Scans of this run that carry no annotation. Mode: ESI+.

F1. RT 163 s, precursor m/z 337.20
#, MZ, Rel. Int.
1, 144.080, 1000
2, 173.107, 212
3, 180.101, 808
4, 194.117, 88
5, 206.117, 53
6, 305.164, 514
7, 320.163, 50

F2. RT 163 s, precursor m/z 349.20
#, MZ, Rel. Int.
1, 247.123, 142
2, 263.082, 154
3, 289.134, 93
4, 317.129, 1000
5, 321.160, 112

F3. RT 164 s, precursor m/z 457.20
#, MZ, Rel. Int.
1, 188.107, 147
2, 189.110, 109
3, 190.111, 47
4, 395.196, 97
5, 396.199, 142
6, 397.203, 1000
7, 439.214, 118
8, 457.205, 34

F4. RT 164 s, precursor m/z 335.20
#, MZ, Rel. Int.
1, 168.080, 50
2, 196.075, 41
3, 228.101, 1000
4, 235.135, 38
5, 247.123, 37
6, 275.154, 151
7, 276.160, 34
8, 303.149, 300
9, 319.163, 139
10, 321.178, 51
11, 326.662, 62

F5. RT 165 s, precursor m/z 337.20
#, MZ, Rel. Int.
1, 144.080, 961
2, 173.107, 195
3, 180.101, 1000
4, 194.117, 99
5, 206.117, 57
6, 305.164, 528
7, 320.163, 60

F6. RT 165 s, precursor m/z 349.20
#, MZ, Rel. Int.
1, 247.123, 67
2, 263.082, 166
3, 289.134, 54
4, 317.128, 1000
5, 321.160, 61

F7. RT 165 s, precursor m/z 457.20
#, MZ, Rel. Int.
1, 188.106, 204
2, 189.110, 102
3, 190.114, 42
4, 365.179, 40
5, 395.195, 106
6, 396.200, 126
7, 397.205, 1000
8, 426.713, 53
9, 427.217, 105
10, 429.220, 63
11, 435.212, 48
12, 439.214, 129
13, 442.190, 116
14, 457.205, 290

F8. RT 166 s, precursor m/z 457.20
#, MZ, Rel. Int.
1, 137.137, 52
2, 188.107, 187
3, 217.029, 60
4, 232.208, 73
5, 337.188, 82
6, 351.176, 75
7, 365.183, 53
8, 379.191, 91
9, 393.197, 54
10, 397.212, 1000
11, 427.214, 126
12, 439.215, 127
13, 448.705, 141
14, 457.207, 117

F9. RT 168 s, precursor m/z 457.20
#, MZ, Rel. Int.
1, 188.107, 143
2, 286.141, 246
3, 296.150, 152
4, 310.143, 289
5, 322.143, 246
6, 337.190, 462
7, 365.183, 163
8, 376.188, 253
9, 379.202, 238
10, 397.212, 1000
11, 414.190, 417
12, 425.149, 232
13, 429.172, 137
14, 439.220, 251

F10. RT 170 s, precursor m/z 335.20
#, MZ, Rel. Int.
1, 122.096, 61
2, 228.101, 1000
3, 291.110, 72
4, 292.117, 77
5, 303.115, 67
6, 303.148, 318
7, 307.108, 74
8, 307.144, 307
9, 307.180, 120
10, 317.126, 79
11, 319.109, 78
12, 320.115, 271
13, 326.662, 175
14, 333.122, 425

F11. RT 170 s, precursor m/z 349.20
#, MZ, Rel. Int.
1, 263.081, 165
2, 289.133, 34
3, 317.127, 1000
4, 334.130, 32

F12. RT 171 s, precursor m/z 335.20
#, MZ, Rel. Int.
1, 108.081, 42
2, 168.081, 69
3, 196.075, 48
4, 228.101, 1000
5, 275.153, 130
6, 303.115, 73
7, 303.148, 420
8, 306.139, 44
9, 307.145, 175
10, 307.181, 108
11, 320.117, 146
12, 320.153, 85
13, 326.662, 129
14, 333.122, 260

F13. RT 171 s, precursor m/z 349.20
#, MZ, Rel. Int.
1, 263.081, 173
2, 289.168, 31
3, 317.127, 1000
4, 321.195, 43
5, 334.166, 55

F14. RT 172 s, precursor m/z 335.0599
#, MZ, Rel. Int.
1, 158.096, 181
2, 196.076, 58
3, 228.101, 569
4, 247.122, 65
5, 265.170, 95
6, 275.153, 262
7, 303.148, 431
8, 306.138, 64
9, 307.146, 59
10, 307.178, 259
11, 317.162, 68
12, 320.155, 158
13, 326.662, 87
14, 335.060, 1000

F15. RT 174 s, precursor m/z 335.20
#, MZ, Rel. Int.
1, 108.080, 54
2, 168.080, 66
3, 171.090, 33
4, 196.074, 55
5, 228.101, 1000
6, 265.169, 36
7, 275.153, 175
8, 303.148, 469
9, 307.119, 33
10, 307.178, 159
11, 313.144, 34
12, 320.153, 73
13, 326.148, 48
14, 326.661, 317

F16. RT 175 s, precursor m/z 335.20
#, MZ, Rel. Int.
1, 108.080, 39
2, 168.081, 70
3, 171.091, 44
4, 196.075, 57
5, 228.101, 1000
6, 275.154, 95
7, 303.148, 411
8, 307.179, 34
9, 313.143, 386
10, 319.144, 51
11, 320.152, 35
12, 321.158, 50
13, 326.152, 220
14, 326.660, 191

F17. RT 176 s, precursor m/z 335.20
#, MZ, Rel. Int.
1, 108.081, 36
2, 134.097, 43
3, 168.081, 86
4, 171.092, 51
5, 196.077, 48
6, 214.086, 75
7, 228.101, 1000
8, 242.118, 37
9, 275.155, 71
10, 303.148, 490
11, 304.139, 34
12, 313.144, 365
13, 326.151, 165
14, 326.664, 182

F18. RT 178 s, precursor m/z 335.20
#, MZ, Rel. Int.
1, 108.080, 36
2, 168.081, 64
3, 169.076, 35
4, 171.092, 47
5, 196.075, 58
6, 228.102, 1000
7, 242.118, 43
8, 255.106, 46
9, 275.154, 51
10, 303.149, 409
11, 307.145, 33
12, 313.146, 64
13, 326.152, 52
14, 326.664, 254

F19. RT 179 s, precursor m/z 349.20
#, MZ, Rel. Int.
1, 249.138, 130
2, 263.081, 167
3, 317.128, 1000
4, 321.159, 35

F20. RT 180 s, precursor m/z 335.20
#, MZ, Rel. Int.
1, 168.080, 71
2, 196.075, 67
3, 228.102, 1000
4, 249.139, 33
5, 275.155, 76
6, 303.149, 417
7, 313.143, 72
8, 326.151, 69
9, 326.663, 174

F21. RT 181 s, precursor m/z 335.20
#, MZ, Rel. Int.
1, 168.082, 65
2, 171.092, 47
3, 196.076, 56
4, 228.102, 1000
5, 275.154, 71
6, 303.149, 298
7, 304.843, 31
8, 313.145, 56
9, 326.662, 142

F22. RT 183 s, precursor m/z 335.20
#, MZ, Rel. Int.
1, 168.081, 46
2, 196.076, 60
3, 228.102, 1000
4, 275.156, 75
5, 303.149, 512
6, 313.145, 85
7, 317.288, 112
8, 326.153, 42
9, 326.663, 260

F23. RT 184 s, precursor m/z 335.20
#, MZ, Rel. Int.
1, 108.081, 49
2, 168.080, 71
3, 196.076, 59
4, 228.101, 1000
5, 275.155, 54
6, 303.149, 295
7, 326.661, 284

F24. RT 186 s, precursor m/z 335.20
#, MZ, Rel. Int.
1, 108.081, 69
2, 133.044, 30
3, 168.081, 63
4, 171.092, 51
5, 196.077, 61
6, 228.101, 1000
7, 255.106, 37
8, 275.155, 86
9, 287.188, 30
10, 303.149, 327
11, 326.155, 49
12, 326.662, 410

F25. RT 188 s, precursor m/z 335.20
#, MZ, Rel. Int.
1, 168.080, 32
2, 196.076, 51
3, 228.101, 1000
4, 275.154, 53
5, 276.163, 31
6, 303.148, 292
7, 326.661, 211

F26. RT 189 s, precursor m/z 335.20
#, MZ, Rel. Int.
1, 108.080, 49
2, 168.081, 45
3, 196.076, 70
4, 228.102, 1000
5, 275.156, 61
6, 303.149, 324
7, 326.662, 280

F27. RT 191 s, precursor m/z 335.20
#, MZ, Rel. Int.
1, 108.080, 49
2, 168.081, 78
3, 171.091, 42
4, 196.076, 31
5, 228.102, 1000
6, 275.155, 64
7, 303.149, 414
8, 307.259, 32
9, 326.662, 170

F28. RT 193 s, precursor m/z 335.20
#, MZ, Rel. Int.
1, 108.080, 32
2, 117.069, 31
3, 168.081, 61
4, 171.092, 46
5, 196.076, 48
6, 228.101, 902
7, 275.155, 61
8, 303.149, 383
9, 326.661, 1000

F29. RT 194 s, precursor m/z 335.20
#, MZ, Rel. Int.
1, 168.080, 52
2, 177.090, 32
3, 216.157, 32
4, 228.101, 1000
5, 231.000, 32
6, 261.221, 33
7, 275.154, 38
8, 290.118, 111
9, 303.147, 296
10, 307.144, 55
11, 326.661, 263

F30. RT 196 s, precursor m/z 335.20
#, MZ, Rel. Int.
1, 183.055, 177
2, 228.101, 778
3, 235.087, 124
4, 261.108, 138
5, 275.121, 786
6, 276.134, 358
7, 303.119, 1000
8, 303.149, 315
9, 307.119, 158
10, 307.146, 430
11, 317.131, 193
12, 320.122, 280
13, 320.156, 164
14, 326.661, 255

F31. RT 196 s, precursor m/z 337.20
#, MZ, Rel. Int.
1, 144.081, 454
2, 173.107, 110
3, 227.118, 74
4, 263.123, 70
5, 276.139, 74
6, 277.142, 572
7, 278.150, 70
8, 294.113, 205
9, 305.136, 406
10, 305.166, 515
11, 306.112, 166
12, 320.164, 192
13, 322.107, 1000
14, 322.136, 66

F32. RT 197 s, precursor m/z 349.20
#, MZ, Rel. Int.
1, 250.118, 36
2, 263.081, 106
3, 265.133, 103
4, 275.125, 72
5, 276.120, 69
6, 288.138, 76
7, 289.141, 803
8, 290.150, 153
9, 317.131, 1000
10, 321.158, 152
11, 331.145, 32
12, 334.134, 142

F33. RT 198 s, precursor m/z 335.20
#, MZ, Rel. Int.
1, 183.055, 171
2, 228.102, 570
3, 261.108, 112
4, 275.121, 774
5, 276.135, 372
6, 303.120, 1000
7, 303.150, 226
8, 307.096, 103
9, 307.120, 171
10, 307.147, 333
11, 307.174, 104
12, 317.130, 105
13, 320.119, 241
14, 320.156, 148

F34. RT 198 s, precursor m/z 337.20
#, MZ, Rel. Int.
1, 144.081, 734
2, 173.107, 172
3, 227.118, 80
4, 263.123, 65
5, 276.138, 60
6, 277.141, 536
7, 278.150, 60
8, 294.112, 214
9, 305.135, 348
10, 305.165, 682
11, 306.112, 166
12, 320.164, 359
13, 322.107, 1000
14, 322.136, 57

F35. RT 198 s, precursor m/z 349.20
#, MZ, Rel. Int.
1, 263.081, 136
2, 265.133, 80
3, 275.121, 37
4, 276.120, 89
5, 288.138, 36
6, 289.140, 392
7, 290.149, 68
8, 317.128, 1000
9, 321.158, 105
10, 334.132, 84

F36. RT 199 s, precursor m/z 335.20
#, MZ, Rel. Int.
1, 144.081, 329
2, 192.102, 258
3, 197.107, 325
4, 221.107, 126
5, 223.123, 212
6, 228.102, 732
7, 235.123, 461
8, 236.131, 307
9, 261.138, 110
10, 275.154, 495
11, 303.118, 128
12, 303.149, 1000
13, 306.147, 143
14, 326.663, 190

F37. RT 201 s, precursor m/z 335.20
#, MZ, Rel. Int.
1, 144.080, 107
2, 192.101, 62
3, 197.107, 105
4, 221.107, 46
5, 223.123, 89
6, 228.102, 959
7, 235.123, 148
8, 236.130, 81
9, 261.137, 51
10, 262.146, 247
11, 275.154, 245
12, 303.149, 1000
13, 306.150, 56
14, 326.660, 126

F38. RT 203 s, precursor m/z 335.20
#, MZ, Rel. Int.
1, 108.081, 69
2, 131.127, 38
3, 142.018, 36
4, 168.081, 63
5, 228.101, 1000
6, 262.147, 40
7, 275.155, 134
8, 303.148, 750
9, 326.660, 258
10, 332.842, 37

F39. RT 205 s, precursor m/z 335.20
#, MZ, Rel. Int.
1, 90.118, 32
2, 196.075, 50
3, 228.102, 1000
4, 271.708, 35
5, 275.156, 38
6, 276.162, 61
7, 299.885, 35
8, 303.149, 363
9, 305.307, 33
10, 307.145, 71
11, 317.243, 32
12, 319.161, 67
13, 320.662, 33
14, 326.662, 867

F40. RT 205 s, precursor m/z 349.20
#, MZ, Rel. Int.
1, 228.102, 33
2, 263.081, 168
3, 265.133, 58
4, 276.121, 110
5, 289.131, 32
6, 317.128, 1000
7, 321.158, 65

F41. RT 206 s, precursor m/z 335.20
#, MZ, Rel. Int.
1, 187.087, 137
2, 199.085, 53
3, 228.102, 445
4, 264.136, 36
5, 265.133, 31
6, 275.116, 31
7, 289.131, 32
8, 291.147, 34
9, 292.133, 109
10, 293.128, 792
11, 303.148, 313
12, 307.144, 1000
13, 317.128, 38
14, 326.661, 111

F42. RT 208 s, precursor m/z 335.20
#, MZ, Rel. Int.
1, 147.116, 46
2, 158.854, 42
3, 168.081, 48
4, 228.102, 1000
5, 276.162, 42
6, 276.710, 43
7, 293.128, 142
8, 299.856, 65
9, 303.114, 87
10, 303.148, 533
11, 307.145, 312
12, 317.127, 120
13, 319.161, 50
14, 326.660, 256

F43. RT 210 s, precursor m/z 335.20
#, MZ, Rel. Int.
1, 116.069, 42
2, 139.023, 42
3, 146.188, 39
4, 148.184, 39
5, 171.090, 39
6, 174.201, 38
7, 178.908, 45
8, 187.098, 151
9, 228.102, 1000
10, 303.149, 398
11, 304.131, 109
12, 307.143, 74
13, 320.126, 112
14, 326.662, 479

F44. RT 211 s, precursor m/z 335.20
#, MZ, Rel. Int.
1, 215.158, 45
2, 228.101, 1000
3, 264.074, 46
4, 266.253, 43
5, 273.333, 36
6, 275.118, 65
7, 275.154, 77
8, 280.241, 39
9, 297.717, 38
10, 303.114, 75
11, 303.148, 388
12, 307.145, 77
13, 319.161, 79
14, 326.662, 320

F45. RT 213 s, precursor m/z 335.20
#, MZ, Rel. Int.
1, 108.081, 63
2, 144.079, 42
3, 158.096, 38
4, 168.079, 61
5, 196.075, 58
6, 205.156, 43
7, 228.101, 1000
8, 275.154, 78
9, 276.161, 88
10, 300.015, 38
11, 303.148, 516
12, 307.142, 46
13, 319.162, 88
14, 326.661, 949

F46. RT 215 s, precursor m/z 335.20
#, MZ, Rel. Int.
1, 108.080, 76
2, 168.080, 78
3, 173.945, 41
4, 177.164, 47
5, 185.904, 46
6, 196.075, 80
7, 228.102, 1000
8, 261.222, 80
9, 267.143, 44
10, 275.152, 102
11, 303.149, 524
12, 307.144, 82
13, 309.739, 45
14, 326.662, 287

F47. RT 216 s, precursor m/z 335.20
#, MZ, Rel. Int.
1, 117.070, 41
2, 122.096, 40
3, 168.081, 72
4, 198.086, 39
5, 228.101, 1000
6, 262.147, 62
7, 275.153, 83
8, 276.161, 138
9, 299.276, 64
10, 303.117, 43
11, 303.149, 657
12, 307.144, 95
13, 317.287, 290
14, 326.662, 480

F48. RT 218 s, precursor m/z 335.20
#, MZ, Rel. Int.
1, 161.133, 36
2, 168.080, 61
3, 196.075, 61
4, 228.101, 1000
5, 243.845, 34
6, 244.161, 32
7, 303.149, 256
8, 307.145, 68
9, 317.287, 60
10, 326.661, 207

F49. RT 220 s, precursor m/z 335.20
#, MZ, Rel. Int.
1, 135.117, 37
2, 168.080, 56
3, 196.075, 39
4, 228.101, 1000
5, 276.161, 39
6, 303.148, 220
7, 326.660, 62

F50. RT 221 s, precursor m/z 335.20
#, MZ, Rel. Int.
1, 108.031, 35
2, 112.047, 42
3, 168.081, 73
4, 197.879, 32
5, 202.901, 35
6, 228.102, 1000
7, 243.211, 32
8, 253.263, 41
9, 303.149, 260
10, 317.258, 41
11, 326.664, 121

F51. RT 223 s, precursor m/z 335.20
#, MZ, Rel. Int.
1, 108.080, 81
2, 112.051, 39
3, 121.101, 36
4, 168.079, 36
5, 179.055, 39
6, 189.890, 54
7, 228.101, 1000
8, 276.160, 40
9, 303.149, 367
10, 326.662, 83

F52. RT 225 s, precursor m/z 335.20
#, MZ, Rel. Int.
1, 98.012, 37
2, 135.116, 58
3, 140.953, 37
4, 168.080, 42
5, 188.987, 61
6, 196.075, 88
7, 228.101, 1000
8, 228.198, 32
9, 262.147, 65
10, 266.903, 35
11, 275.118, 40
12, 303.149, 424
13, 326.661, 84

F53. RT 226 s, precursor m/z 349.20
#, MZ, Rel. Int.
1, 263.081, 172
2, 295.108, 30
3, 317.128, 1000
4, 321.159, 175

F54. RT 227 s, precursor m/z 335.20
#, MZ, Rel. Int.
1, 112.073, 39
2, 134.175, 43
3, 147.117, 41
4, 168.081, 86
5, 180.120, 41
6, 228.101, 1000
7, 240.022, 42
8, 261.222, 52
9, 262.148, 142
10, 275.153, 275
11, 303.149, 530
12, 307.142, 65
13, 326.664, 83

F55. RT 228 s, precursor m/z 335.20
#, MZ, Rel. Int.
1, 121.949, 38
2, 135.116, 45
3, 147.116, 41
4, 157.070, 39
5, 159.116, 83
6, 162.063, 44
7, 168.080, 56
8, 228.101, 1000
9, 262.146, 53
10, 267.237, 46
11, 275.153, 129
12, 303.147, 343
13, 313.145, 46
14, 326.661, 119

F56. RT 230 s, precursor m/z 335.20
#, MZ, Rel. Int.
1, 119.084, 38
2, 171.090, 46
3, 196.073, 42
4, 228.101, 1000
5, 261.220, 43
6, 262.145, 137
7, 275.155, 73
8, 303.148, 513
9, 326.662, 79
10, 331.138, 47

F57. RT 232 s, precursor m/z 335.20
#, MZ, Rel. Int.
1, 108.081, 62
2, 121.100, 66
3, 149.132, 50
4, 168.081, 43
5, 171.092, 81
6, 210.008, 44
7, 223.778, 54
8, 228.101, 1000
9, 261.225, 42
10, 262.145, 249
11, 275.155, 54
12, 303.149, 755
13, 303.934, 44
14, 326.662, 87

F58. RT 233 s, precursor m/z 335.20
#, MZ, Rel. Int.
1, 109.959, 47
2, 139.891, 44
3, 175.842, 43
4, 228.102, 1000
5, 262.146, 243
6, 272.151, 47
7, 289.252, 55
8, 296.090, 46
9, 299.833, 64
10, 303.149, 711
11, 309.787, 43
12, 319.142, 176
13, 322.786, 47
14, 326.660, 80

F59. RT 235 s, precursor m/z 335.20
#, MZ, Rel. Int.
1, 112.050, 61
2, 129.127, 45
3, 133.101, 47
4, 214.206, 52
5, 219.099, 42
6, 228.102, 1000
7, 262.145, 240
8, 269.721, 43
9, 275.153, 85
10, 303.149, 703
11, 319.143, 556

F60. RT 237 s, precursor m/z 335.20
#, MZ, Rel. Int.
1, 123.116, 56
2, 148.871, 57
3, 153.978, 46
4, 173.991, 55
5, 190.956, 46
6, 228.101, 1000
7, 247.122, 49
8, 262.146, 164
9, 275.152, 46
10, 302.885, 72
11, 303.148, 869
12, 319.145, 91
13, 326.661, 83
14, 331.134, 48

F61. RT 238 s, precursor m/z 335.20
#, MZ, Rel. Int.
1, 121.101, 41
2, 135.116, 68
3, 161.159, 41
4, 168.081, 47
5, 171.090, 40
6, 211.013, 41
7, 218.277, 39
8, 228.102, 1000
9, 228.754, 45
10, 262.145, 126
11, 265.986, 44
12, 303.149, 554
13, 309.298, 40
14, 326.660, 106

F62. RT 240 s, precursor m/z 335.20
#, MZ, Rel. Int.
1, 108.081, 46
2, 112.049, 41
3, 138.028, 40
4, 159.117, 44
5, 159.171, 38
6, 168.081, 40
7, 174.130, 41
8, 228.102, 1000
9, 243.212, 72
10, 262.147, 204
11, 275.152, 39
12, 303.149, 612
13, 317.210, 42
14, 326.663, 85

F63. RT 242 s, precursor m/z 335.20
#, MZ, Rel. Int.
1, 90.908, 45
2, 107.085, 43
3, 147.116, 44
4, 149.163, 43
5, 155.060, 44
6, 168.079, 66
7, 169.075, 111
8, 191.956, 43
9, 228.101, 1000
10, 262.146, 146
11, 275.154, 83
12, 303.148, 746
13, 326.661, 130
14, 328.406, 45

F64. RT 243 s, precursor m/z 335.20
#, MZ, Rel. Int.
1, 144.080, 108
2, 158.096, 191
3, 170.096, 220
4, 178.086, 210
5, 192.101, 146
6, 197.107, 450
7, 228.102, 942
8, 234.127, 118
9, 261.138, 96
10, 266.104, 179
11, 275.154, 368
12, 276.162, 123
13, 279.113, 347
14, 303.149, 1000

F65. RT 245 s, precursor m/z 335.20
#, MZ, Rel. Int.
1, 158.097, 85
2, 170.096, 133
3, 171.091, 91
4, 178.086, 74
5, 197.107, 121
6, 228.101, 1000
7, 262.147, 124
8, 275.119, 109
9, 275.155, 178
10, 279.113, 157
11, 303.114, 123
12, 303.148, 628
13, 319.145, 86
14, 326.662, 86

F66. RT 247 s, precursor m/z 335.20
#, MZ, Rel. Int.
1, 127.064, 55
2, 133.102, 46
3, 147.115, 49
4, 168.080, 56
5, 204.004, 52
6, 224.065, 53
7, 226.139, 44
8, 228.101, 1000
9, 243.211, 73
10, 261.222, 58
11, 262.146, 125
12, 303.149, 533
13, 322.979, 58
14, 331.137, 59

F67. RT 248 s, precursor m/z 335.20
#, MZ, Rel. Int.
1, 122.013, 41
2, 158.859, 39
3, 168.081, 38
4, 171.092, 42
5, 173.132, 62
6, 217.814, 43
7, 228.102, 1000
8, 244.866, 41
9, 262.147, 122
10, 270.730, 39
11, 275.153, 63
12, 303.149, 376
13, 315.816, 40
14, 326.663, 39

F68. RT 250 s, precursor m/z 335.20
#, MZ, Rel. Int.
1, 109.100, 37
2, 171.091, 80
3, 173.132, 87
4, 190.204, 34
5, 228.102, 1000
6, 255.172, 39
7, 260.107, 37
8, 262.146, 116
9, 275.153, 71
10, 302.750, 36
11, 303.148, 429
12, 325.338, 38
13, 326.660, 87

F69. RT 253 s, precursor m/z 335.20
#, MZ, Rel. Int.
1, 116.835, 43
2, 121.102, 42
3, 136.073, 40
4, 146.186, 33
5, 171.092, 70
6, 228.101, 1000
7, 262.148, 64
8, 303.148, 311
9, 317.207, 196

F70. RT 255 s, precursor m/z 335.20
#, MZ, Rel. Int.
1, 96.135, 37
2, 96.862, 46
3, 122.096, 91
4, 130.926, 38
5, 145.100, 75
6, 150.932, 38
7, 171.090, 63
8, 228.101, 1000
9, 251.123, 47
10, 256.996, 39
11, 262.145, 101
12, 303.148, 350
13, 307.144, 48

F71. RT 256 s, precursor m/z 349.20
#, MZ, Rel. Int.
1, 170.096, 48
2, 263.081, 139
3, 279.112, 506
4, 317.128, 1000

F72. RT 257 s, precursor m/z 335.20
#, MZ, Rel. Int.
1, 107.085, 70
2, 121.100, 99
3, 133.100, 92
4, 135.116, 100
5, 145.100, 120
6, 149.131, 80
7, 161.132, 69
8, 163.147, 54
9, 173.132, 50
10, 228.102, 1000
11, 261.220, 165
12, 303.148, 348
13, 317.248, 73
14, 331.134, 52

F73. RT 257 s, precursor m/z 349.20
#, MZ, Rel. Int.
1, 170.096, 78
2, 263.081, 120
3, 279.112, 627
4, 317.128, 1000

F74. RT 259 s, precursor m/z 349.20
#, MZ, Rel. Int.
1, 170.096, 79
2, 263.081, 132
3, 279.112, 1000
4, 317.128, 983

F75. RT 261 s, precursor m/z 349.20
#, MZ, Rel. Int.
1, 170.096, 63
2, 263.081, 124
3, 279.112, 933
4, 295.107, 30
5, 317.128, 1000

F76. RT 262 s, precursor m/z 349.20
#, MZ, Rel. Int.
1, 263.081, 169
2, 277.097, 31
3, 279.113, 902
4, 280.121, 69
5, 289.133, 42
6, 317.128, 1000
7, 321.160, 32

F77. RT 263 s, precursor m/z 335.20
#, MZ, Rel. Int.
1, 119.085, 93
2, 121.100, 93
3, 133.100, 86
4, 135.116, 93
5, 159.117, 102
6, 161.131, 136
7, 173.132, 107
8, 228.102, 1000
9, 243.210, 329
10, 261.221, 333
11, 262.146, 102
12, 303.149, 411
13, 317.172, 127
14, 317.247, 168

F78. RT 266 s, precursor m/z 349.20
#, MZ, Rel. Int.
1, 263.081, 191
2, 279.112, 182
3, 289.134, 34
4, 317.128, 1000
5, 332.294, 317

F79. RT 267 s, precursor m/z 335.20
#, MZ, Rel. Int.
1, 119.085, 105
2, 121.100, 105
3, 131.085, 118
4, 145.100, 104
5, 147.116, 91
6, 149.131, 111
7, 159.116, 117
8, 161.132, 107
9, 173.132, 119
10, 187.147, 102
11, 228.101, 1000
12, 261.220, 159
13, 262.147, 102
14, 303.149, 294

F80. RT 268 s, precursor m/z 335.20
#, MZ, Rel. Int.
1, 106.960, 51
2, 117.070, 57
3, 133.946, 73
4, 135.117, 62
5, 159.117, 96
6, 168.079, 56
7, 228.101, 1000
8, 262.148, 98
9, 286.120, 75
10, 299.745, 47
11, 303.149, 306
12, 306.834, 46
13, 317.253, 56
14, 317.285, 143

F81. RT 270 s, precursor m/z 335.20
#, MZ, Rel. Int.
1, 107.085, 49
2, 108.080, 69
3, 131.085, 80
4, 135.117, 80
5, 161.131, 51
6, 163.148, 68
7, 168.079, 77
8, 171.090, 55
9, 187.148, 63
10, 228.101, 1000
11, 284.997, 48
12, 303.149, 402
13, 317.281, 69
14, 326.661, 80

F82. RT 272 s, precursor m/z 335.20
#, MZ, Rel. Int.
1, 109.101, 65
2, 121.101, 67
3, 147.116, 42
4, 149.133, 53
5, 159.117, 40
6, 161.132, 59
7, 171.091, 96
8, 228.102, 1000
9, 243.211, 123
10, 256.794, 44
11, 261.221, 110
12, 303.149, 228
13, 317.249, 41
14, 326.661, 96

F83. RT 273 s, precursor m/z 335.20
#, MZ, Rel. Int.
1, 121.101, 149
2, 131.086, 115
3, 133.102, 142
4, 135.117, 162
5, 147.117, 126
6, 149.133, 173
7, 159.117, 112
8, 161.133, 147
9, 173.133, 126
10, 187.149, 82
11, 228.102, 1000
12, 243.212, 122
13, 261.221, 260
14, 303.149, 300

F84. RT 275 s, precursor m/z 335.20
#, MZ, Rel. Int.
1, 105.070, 115
2, 121.100, 118
3, 133.101, 140
4, 135.116, 124
5, 147.116, 111
6, 149.132, 116
7, 161.132, 164
8, 171.091, 105
9, 173.132, 188
10, 187.148, 111
11, 228.102, 1000
12, 261.221, 186
13, 303.149, 341
14, 317.248, 126

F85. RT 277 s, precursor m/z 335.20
#, MZ, Rel. Int.
1, 109.102, 75
2, 119.086, 69
3, 121.101, 77
4, 131.086, 67
5, 133.102, 60
6, 145.101, 69
7, 149.133, 123
8, 159.117, 96
9, 161.133, 66
10, 173.133, 93
11, 228.102, 1000
12, 243.212, 80
13, 261.222, 125
14, 303.149, 203

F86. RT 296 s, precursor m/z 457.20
#, MZ, Rel. Int.
1, 188.107, 161
2, 365.186, 31
3, 397.212, 1000
4, 439.222, 105

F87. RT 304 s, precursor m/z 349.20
#, MZ, Rel. Int.
1, 263.081, 208
2, 293.116, 143
3, 295.109, 30
4, 317.128, 1000
5, 331.265, 36

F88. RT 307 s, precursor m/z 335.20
#, MZ, Rel. Int.
1, 121.101, 406
2, 131.085, 365
3, 133.101, 321
4, 135.116, 456
5, 147.117, 359
6, 149.132, 441
7, 159.117, 398
8, 161.132, 443
9, 173.132, 490
10, 187.148, 337
11, 228.102, 409
12, 243.210, 824
13, 261.220, 1000
14, 317.247, 607

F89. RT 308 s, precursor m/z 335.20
#, MZ, Rel. Int.
1, 121.101, 302
2, 131.085, 277
3, 133.101, 279
4, 135.117, 485
5, 145.101, 307
6, 147.117, 373
7, 159.116, 348
8, 161.133, 383
9, 173.132, 498
10, 187.148, 296
11, 228.102, 372
12, 243.210, 832
13, 261.221, 1000
14, 317.247, 601

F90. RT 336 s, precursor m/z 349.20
#, MZ, Rel. Int.
1, 179.143, 251
2, 263.081, 164
3, 293.211, 44
4, 295.106, 31
5, 317.128, 1000
6, 331.262, 155

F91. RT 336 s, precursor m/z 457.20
#, MZ, Rel. Int.
1, 188.107, 174
2, 397.211, 1000
3, 439.221, 100

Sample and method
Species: Catharanthus roseus
MS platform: LTQ Orbitrap Elite
Study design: Vinca alkaloids were profiled in a methanol crude extract of Catharanthus roseus petals. Targeted MS/MS scans covered specific precursor m/z values for monomeric and dimeric alkaloids. There is no comparison between groups.
Extract: methanol crude extract
Method: positive mode, targeted MS/MS precursors 335, 337, 349, 457
Material: petal
Data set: Vinca alkaloid analysis of the petal of Catharanthus roseus by LC-ESI-Orbitrap
Accession: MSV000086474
